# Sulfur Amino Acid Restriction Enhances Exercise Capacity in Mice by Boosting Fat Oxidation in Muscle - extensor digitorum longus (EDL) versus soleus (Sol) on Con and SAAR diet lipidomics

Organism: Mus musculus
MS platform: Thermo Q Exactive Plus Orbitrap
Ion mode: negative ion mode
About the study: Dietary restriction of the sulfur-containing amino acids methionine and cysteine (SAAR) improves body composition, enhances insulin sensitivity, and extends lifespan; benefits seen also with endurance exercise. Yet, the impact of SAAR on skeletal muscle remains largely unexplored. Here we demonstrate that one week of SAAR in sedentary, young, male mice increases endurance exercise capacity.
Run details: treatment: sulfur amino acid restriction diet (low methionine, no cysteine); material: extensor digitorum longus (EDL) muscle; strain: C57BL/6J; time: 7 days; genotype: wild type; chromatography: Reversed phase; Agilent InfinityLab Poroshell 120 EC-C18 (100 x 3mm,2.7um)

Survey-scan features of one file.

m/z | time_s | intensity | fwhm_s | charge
802.669 | 892 | 6.5e4 | 8 | -
387.202 | 892 | 6.3e4 | 87 | -
742.997 | 892 | 5.1e4 | 22 | -
461.239 | 892 | 4.8e4 | 22 | -
287.150 | 892 | 4.0e4 | 28 | -
957.518 | 893 | 7.5e4 | 10 | -
811.588 | 893 | 7.3e4 | 35 | -
697.529 | 893 | 6.9e4 | 24 | -
802.596 | 893 | 6.8e4 | 10 | -
858.596 | 893 | 6.8e4 | 24 | -
977.629 | 893 | 5.6e4 | 8 | -
687.572 | 893 | 5.3e4 | 14 | -
773.639 | 893 | 5.3e4 | 24 | -
734.955 | 893 | 5.1e4 | 17 | -
301.129 | 893 | 4.8e4 | 70 | -
794.408 | 893 | 4.7e4 | 13 | -
503.249 | 893 | 4.2e4 | 8 | -
257.176 | 893 | 3.8e4 | 8 | -
793.627 | 895 | 1.1e5 | 21 | -
835.505 | 895 | 9.2e4 | 14 | 1
890.465 | 895 | 6.5e4 | 10 | -
287.114 | 895 | 6.3e4 | 124 | -
625.517 | 895 | 6.3e4 | 7 | -
301.166 | 895 | 6.3e4 | 10 | -
977.796 | 895 | 6.2e4 | 24 | -
982.773 | 895 | 5.4e4 | 14 | -
311.223 | 895 | 5.2e4 | 59 | -
821.644 | 895 | 5.0e4 | 17 | -
908.455 | 895 | 5.0e4 | 14 | -
415.197 | 895 | 4.4e4 | 7 | -
213.113 | 895 | 4.3e4 | 39 | -
299.113 | 895 | 4.0e4 | 21 | -
767.687 | 895 | 3.8e4 | 11 | -
763.274 | 896 | 8.5e4 | 13 | -
327.145 | 896 | 6.0e4 | 49 | -
431.228 | 896 | 5.4e4 | 89 | -
993.790 | 896 | 5.4e4 | 37 | -
331.176 | 896 | 5.0e4 | 34 | -
490.302 | 896 | 4.9e4 | 32 | -
209.155 | 896 | 4.6e4 | 72 | -
